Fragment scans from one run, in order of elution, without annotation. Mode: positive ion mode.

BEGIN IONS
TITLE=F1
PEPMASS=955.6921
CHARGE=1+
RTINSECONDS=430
120.0902 77
221.0848 52
255.2114 100
563.0747 58
602.5189 59
657.5082 54
659.5231 79
837.6853 42
913.6997 60
END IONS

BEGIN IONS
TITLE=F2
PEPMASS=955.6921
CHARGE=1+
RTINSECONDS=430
227.1745 100
333.1461 68
577.5197 46
578.5262 68
921.6193 24
953.9085 12
END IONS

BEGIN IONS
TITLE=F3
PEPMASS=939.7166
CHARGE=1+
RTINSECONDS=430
67.0522 30
95.0860 64
100.0886 100
313.2760 47
429.0861 68
563.4569 28
606.4788 36
657.4453 31
862.5073 30
921.7748 32
END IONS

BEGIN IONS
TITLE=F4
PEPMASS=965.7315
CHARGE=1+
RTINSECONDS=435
95.0836 46
111.0436 26
211.1480 27
238.1644 26
281.0448 13
552.7831 16
652.5267 25
821.6436 12
863.6860 13
965.7206 100
END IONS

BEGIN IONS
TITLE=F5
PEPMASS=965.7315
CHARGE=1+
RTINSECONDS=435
415.0321 12
503.1148 18
549.4161 8
600.5086 6
602.5225 12
649.5170 8
685.5359 7
702.5656 12
930.7582 11
965.7214 100
END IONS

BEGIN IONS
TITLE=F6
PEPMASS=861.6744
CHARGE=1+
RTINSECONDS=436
184.0717 54
259.2072 41
548.4784 63
549.4850 73
563.4647 54
573.4874 100
578.5193 51
590.4822 69
615.4919 39
827.7106 49
END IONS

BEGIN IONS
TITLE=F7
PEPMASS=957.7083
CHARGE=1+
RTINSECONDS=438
88.0729 89
105.0723 100
197.1314 93
250.1873 28
382.9359 65
837.5291 53
END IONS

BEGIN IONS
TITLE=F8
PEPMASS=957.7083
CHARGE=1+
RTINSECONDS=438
60.0803 12
175.1437 5
229.1581 12
856.6411 8
957.6982 100
END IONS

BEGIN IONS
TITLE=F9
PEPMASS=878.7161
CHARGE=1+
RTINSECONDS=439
89.0605 100
255.1722 29
429.0892 26
501.3878 24
563.0619 22
564.4976 51
577.1279 28
605.5098 26
613.4460 23
664.5053 24
END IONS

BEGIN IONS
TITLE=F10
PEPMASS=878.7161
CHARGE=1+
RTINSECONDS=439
117.0891 9
297.0761 8
356.0755 15
371.1045 8
536.5047 7
538.4926 9
552.5118 8
829.7156 7
861.6951 11
878.7034 100
END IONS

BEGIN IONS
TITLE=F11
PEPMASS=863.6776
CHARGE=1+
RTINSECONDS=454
133.1019 13
137.0636 21
197.0798 32
258.2267 15
269.2206 16
413.2722 21
433.3842 10
467.3083 14
667.6109 17
863.6843 100
END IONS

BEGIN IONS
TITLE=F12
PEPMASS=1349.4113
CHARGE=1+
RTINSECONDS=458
73.0485 7
221.0844 71
266.9946 10
281.0520 51
295.1022 19
341.0174 19
355.0700 100
369.1225 33
429.0872 76
503.1089 34
END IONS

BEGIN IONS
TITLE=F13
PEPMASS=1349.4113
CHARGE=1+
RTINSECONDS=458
73.0459 11
207.0355 7
221.0830 24
281.0540 24
295.1054 28
341.0171 8
355.0699 81
369.1207 11
429.0887 100
503.1035 11
END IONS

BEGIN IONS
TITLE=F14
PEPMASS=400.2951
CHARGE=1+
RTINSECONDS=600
101.0578 61
123.0414 56
203.0495 60
284.2650 100
332.2559 16
END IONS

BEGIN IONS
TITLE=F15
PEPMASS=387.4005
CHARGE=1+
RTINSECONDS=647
91.0537 70
296.3309 100
END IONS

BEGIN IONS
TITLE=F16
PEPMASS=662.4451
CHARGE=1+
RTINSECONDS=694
495.2635 80
551.3273 29
607.3868 100
END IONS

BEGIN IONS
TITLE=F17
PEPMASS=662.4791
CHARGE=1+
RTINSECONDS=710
294.9442 8
482.2631 20
551.3312 100
607.3902 46
607.4518 54
662.4792 26
END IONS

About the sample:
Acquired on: 6560 Q-TOF LC/MS
Study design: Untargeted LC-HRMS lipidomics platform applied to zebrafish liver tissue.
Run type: pooled QC
Project: Lipidomics of zebrafish liver tissues
Tags: lipidomics
